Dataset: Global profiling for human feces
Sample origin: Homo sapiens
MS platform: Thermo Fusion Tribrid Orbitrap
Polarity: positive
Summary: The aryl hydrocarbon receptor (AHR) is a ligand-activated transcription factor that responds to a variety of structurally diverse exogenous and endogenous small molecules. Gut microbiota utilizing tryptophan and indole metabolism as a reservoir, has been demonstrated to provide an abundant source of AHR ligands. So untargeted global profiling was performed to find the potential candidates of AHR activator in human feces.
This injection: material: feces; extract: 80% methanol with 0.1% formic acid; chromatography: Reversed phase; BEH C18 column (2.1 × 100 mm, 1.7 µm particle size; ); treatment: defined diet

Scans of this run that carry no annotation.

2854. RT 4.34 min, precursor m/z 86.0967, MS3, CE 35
m/z: 64.3130 65.3794 77.1254 86.0969
abundance: 22 21 22 100

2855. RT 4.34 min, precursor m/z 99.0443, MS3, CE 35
m/z: 50.9085 51.8955 54.1141 54.9712 57.7642 65.6837 65.9742 67.4556 67.5035 69.8214 72.2311 73.1684 75.2505 76.6017 81.1111 89.0760 93.0018 97.0206
abundance: 68 79 60 57 62 65 70 72 63 100 69 64 68 60 69 67 68 59

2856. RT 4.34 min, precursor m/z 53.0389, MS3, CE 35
m/z: 51.1823
abundance: 100

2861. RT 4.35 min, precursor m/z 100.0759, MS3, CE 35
m/z: 55.0545 56.0496 82.0654 100.0760
abundance: 6 39 5 100

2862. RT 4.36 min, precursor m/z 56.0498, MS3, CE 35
m/z: 50.2523 52.5948 53.7847 56.0498
abundance: 14 15 16 100

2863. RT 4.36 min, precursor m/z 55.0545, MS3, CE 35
m/z: 51.5999
abundance: 100

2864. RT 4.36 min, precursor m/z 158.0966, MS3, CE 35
m/z: 91.0546 115.0546 117.0555 130.0655 143.0731 156.0804 158.0965
abundance: 3 4 6 12 100 8 90

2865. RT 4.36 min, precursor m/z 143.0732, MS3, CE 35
m/z: 90.0471 115.0543 116.0623 117.0580 117.8652 143.0730
abundance: 3 16 14 7 2 100

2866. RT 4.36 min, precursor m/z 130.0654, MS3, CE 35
m/z: 57.4693 62.0741 77.0390 87.4597 95.0495 103.0547 130.0652
abundance: 2 2 3 2 4 18 100

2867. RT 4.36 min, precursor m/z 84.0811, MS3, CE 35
m/z: 55.0548 56.0497 71.4859 82.0656 84.0810
abundance: 6 35 2 7 100

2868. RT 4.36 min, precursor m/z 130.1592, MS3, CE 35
m/z: 71.8135 78.9637 84.3004 113.2625
abundance: 100 81 92 81

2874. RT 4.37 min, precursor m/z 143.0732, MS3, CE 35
m/z: 90.0465 115.0545 116.0622 117.0579 128.0494 143.0730
abundance: 4 15 14 12 3 100

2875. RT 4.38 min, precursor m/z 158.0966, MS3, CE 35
m/z: 58.4154 86.1913 129.7727 143.0734 148.1742 156.0804 158.0955
abundance: 11 12 11 47 21 19 100

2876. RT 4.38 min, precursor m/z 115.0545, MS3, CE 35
m/z: 65.0390 89.0387 109.7901 115.0544
abundance: 3 10 2 100

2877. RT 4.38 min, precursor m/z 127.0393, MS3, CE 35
m/z: 53.0389 58.2072 77.8089 109.0291 113.1410 127.0390
abundance: 10 3 2 9 3 100

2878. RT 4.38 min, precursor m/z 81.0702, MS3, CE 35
m/z: 53.0389 63.2816 79.0544 81.0704
abundance: 100 20 78 49

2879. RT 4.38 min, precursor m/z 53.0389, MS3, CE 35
m/z: 51.0232 53.0387
abundance: 100 36

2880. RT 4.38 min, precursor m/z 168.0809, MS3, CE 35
m/z: 54.2493 141.0708 148.1852 168.0808
abundance: 1 2 2 100

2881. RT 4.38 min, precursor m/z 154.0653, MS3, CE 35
m/z: 71.6138 128.0491 145.0647 146.0600 148.1863 154.0652
abundance: 4 8 9 7 5 100

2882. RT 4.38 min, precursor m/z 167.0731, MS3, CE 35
m/z: 57.7360 73.8352 89.4381 117.6046 167.0728
abundance: 3 3 3 3 100

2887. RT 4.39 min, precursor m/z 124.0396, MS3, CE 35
m/z: 51.8579 56.4597 78.0340 80.0498 92.0427 96.0449 107.5982 124.0393
abundance: 4 4 30 55 5 12 4 100

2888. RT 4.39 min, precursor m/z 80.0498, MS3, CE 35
m/z: 53.0387 80.0497
abundance: 14 100

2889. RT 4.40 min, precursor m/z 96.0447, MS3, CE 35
m/z: 62.1517 63.6110 68.0499 78.0341 96.0446
abundance: 4 4 12 18 100

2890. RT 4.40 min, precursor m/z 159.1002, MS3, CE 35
m/z: 117.0583 143.0729 144.0763 159.0998
abundance: 10 36 100 98

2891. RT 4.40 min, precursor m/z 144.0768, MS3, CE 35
m/z: 66.4842 90.3037 116.0577 144.0759
abundance: 12 11 15 100

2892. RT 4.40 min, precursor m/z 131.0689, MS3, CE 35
m/z: 130.0654 131.0688
abundance: 21 100

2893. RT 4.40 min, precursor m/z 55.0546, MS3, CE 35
m/z: 51.0232 53.4409
abundance: 100 47

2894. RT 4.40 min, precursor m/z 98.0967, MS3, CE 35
m/z: 70.0656 98.0966
abundance: 57 100

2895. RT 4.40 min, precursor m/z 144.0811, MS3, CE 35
m/z: 143.0721 144.0809
abundance: 23 100

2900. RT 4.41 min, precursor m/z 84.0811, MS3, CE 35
m/z: 55.0548 56.0498 63.4189 82.0655 84.0809
abundance: 5 33 2 8 100

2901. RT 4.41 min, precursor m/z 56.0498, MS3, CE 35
m/z: 52.5439 52.5967 54.3126
abundance: 89 91 100

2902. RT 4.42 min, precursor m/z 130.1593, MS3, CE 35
m/z: 95.7456
abundance: 100

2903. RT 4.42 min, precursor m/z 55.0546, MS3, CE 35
m/z: 52.5491
abundance: 100

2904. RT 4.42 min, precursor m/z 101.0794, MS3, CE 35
m/z: 56.8673 67.6630 101.0792
abundance: 62 68 100

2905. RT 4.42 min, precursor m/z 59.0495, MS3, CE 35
m/z: 51.3295 51.7844 52.4310 53.8985 56.7826
abundance: 87 100 85 79 79

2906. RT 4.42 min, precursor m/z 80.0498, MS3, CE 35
m/z: 51.9936 53.0387 80.0495
abundance: 7 70 100

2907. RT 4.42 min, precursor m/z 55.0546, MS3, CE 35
m/z: 53.0388 53.2369
abundance: 100 49

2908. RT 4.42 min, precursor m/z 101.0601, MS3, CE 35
m/z: 55.0548 68.4445
abundance: 100 83

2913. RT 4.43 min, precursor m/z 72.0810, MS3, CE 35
m/z: 55.0545 56.0497 57.0576 61.4191 70.0653 72.0810
abundance: 9 14 20 4 17 100

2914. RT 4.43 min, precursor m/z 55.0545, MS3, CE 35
m/z: 50.8476 51.0872 51.7137
abundance: 100 91 96

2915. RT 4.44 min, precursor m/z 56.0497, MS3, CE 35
m/z: 51.9359 56.0498
abundance: 28 100

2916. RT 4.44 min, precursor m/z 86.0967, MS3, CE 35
m/z: 52.8626 56.2326 61.5410
abundance: 99 100 100

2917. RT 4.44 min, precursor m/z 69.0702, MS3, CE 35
m/z: 51.1021 52.2093 52.9949 53.4433 53.8288 54.3364 54.8551 55.8729 56.8962 57.1443 57.3105 57.7354 61.7666 61.8834 62.0605
abundance: 95 95 76 82 79 100 94 94 100 86 92 100 96 82 83

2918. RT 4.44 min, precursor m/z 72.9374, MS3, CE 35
m/z: 55.9350 62.4254 72.9373
abundance: 41 13 100

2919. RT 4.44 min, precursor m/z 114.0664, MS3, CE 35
m/z: 52.1084 62.7872 67.3275 85.9580
abundance: 100 95 96 98

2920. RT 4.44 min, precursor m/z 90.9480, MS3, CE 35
m/z: 54.4828 72.9376
abundance: 80 100

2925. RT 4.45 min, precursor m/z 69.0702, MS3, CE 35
m/z: 60.3702 62.3166
abundance: 88 100

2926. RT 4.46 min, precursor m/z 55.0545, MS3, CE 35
m/z: 51.7844 51.7900 52.0581 52.1528 53.0060
abundance: 96 82 85 77 100

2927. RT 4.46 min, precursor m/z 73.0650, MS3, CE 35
m/z: 50.9863 51.4113 53.5499 55.0547 56.1913 59.8316 60.5051 61.0865 61.7166 62.1868 65.1216 65.9645 66.6467 67.0229 68.0537 68.3040 68.5923 70.6971
abundance: 75 76 88 88 71 87 95 71 100 70 88 75 85 90 99 86 79 79

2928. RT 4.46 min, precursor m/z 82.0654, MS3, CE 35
m/z: 55.0546 67.0417 82.0659
abundance: 100 48 88

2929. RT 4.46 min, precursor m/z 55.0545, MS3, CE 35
m/z: 50.0071 51.3917 51.7899 52.0535 52.2903
abundance: 83 100 68 73 76

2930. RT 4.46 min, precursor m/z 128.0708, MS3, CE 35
m/z: 57.7815 114.3666
abundance: 87 100

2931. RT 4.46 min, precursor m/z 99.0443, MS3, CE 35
m/z: 54.0712 86.9871 90.1365 96.4650
abundance: 95 89 100 90

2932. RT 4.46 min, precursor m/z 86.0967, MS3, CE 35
m/z: 52.1440 60.0549 65.4199 86.0969
abundance: 25 23 24 100

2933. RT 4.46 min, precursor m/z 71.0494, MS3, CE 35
m/z: 54.4222 62.4444
abundance: 92 100

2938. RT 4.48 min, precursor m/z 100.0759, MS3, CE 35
m/z: 55.0544 56.0497 58.6995 66.3144 80.9785 82.0658 85.7312 100.0759
abundance: 8 38 4 5 6 10 5 100

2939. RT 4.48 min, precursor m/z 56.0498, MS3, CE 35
m/z: 50.2229 50.4449 53.8119 56.0500
abundance: 15 12 13 100

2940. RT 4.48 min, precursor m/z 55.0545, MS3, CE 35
m/z: 52.6272 52.9321
abundance: 97 100

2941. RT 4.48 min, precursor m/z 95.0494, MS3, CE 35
m/z: 52.8582 64.1085 77.0389 78.0340 95.0493
abundance: 9 7 100 10 83

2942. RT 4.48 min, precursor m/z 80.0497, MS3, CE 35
m/z: 53.0389 80.0498
abundance: 12 100

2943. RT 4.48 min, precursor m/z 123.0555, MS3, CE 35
m/z: 52.7481 80.0496 123.0562
abundance: 24 100 95

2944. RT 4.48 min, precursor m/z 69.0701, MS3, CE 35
m/z: 50.0050 50.4998 50.6316 51.4726 51.5715 51.8154 53.3094 57.2699 57.6040 57.7380 57.7944 62.7101 64.6597
abundance: 93 73 76 100 84 73 73 76 88 100 77 97 93

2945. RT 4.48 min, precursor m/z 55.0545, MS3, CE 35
m/z: 50.2806 50.9047 52.7341 53.3404
abundance: 79 100 85 69

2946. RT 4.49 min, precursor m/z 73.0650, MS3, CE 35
m/z: 56.0671 64.0354
abundance: 99 100

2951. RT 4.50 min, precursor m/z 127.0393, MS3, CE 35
m/z: 53.0390 54.7056 109.0287 122.8243 127.0391
abundance: 12 3 9 3 100

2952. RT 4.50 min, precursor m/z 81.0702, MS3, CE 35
m/z: 53.0387 54.0338 55.0886 57.9184 79.0548 81.0701
abundance: 100 26 22 19 61 60

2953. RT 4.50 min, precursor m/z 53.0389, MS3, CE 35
m/z: 51.0232 53.0388
abundance: 100 35

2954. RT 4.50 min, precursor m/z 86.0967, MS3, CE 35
m/z: 52.7387 57.0578
abundance: 71 100

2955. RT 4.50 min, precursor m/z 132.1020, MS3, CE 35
m/z: 54.0277 55.8277 87.6314
abundance: 84 100 93

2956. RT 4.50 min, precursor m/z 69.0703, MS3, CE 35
m/z: 68.2243
abundance: 100

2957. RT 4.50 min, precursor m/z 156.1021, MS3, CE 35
m/z: 85.5420 148.1866
abundance: 77 100

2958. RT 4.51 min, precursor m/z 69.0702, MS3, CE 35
m/z: 50.0946 51.7803 53.2461 55.3160 58.3794 59.4382 60.5205 60.9749 63.4469 64.2820 64.9262 65.0391 67.2150
abundance: 61 67 69 60 58 77 60 59 63 61 73 57 100

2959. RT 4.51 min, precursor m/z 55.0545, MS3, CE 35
m/z: 50.5407 51.0237 52.4940
abundance: 84 100 79

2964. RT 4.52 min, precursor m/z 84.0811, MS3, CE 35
m/z: 55.0545 55.2090 56.0497 82.0656 84.0810
abundance: 5 2 36 8 100
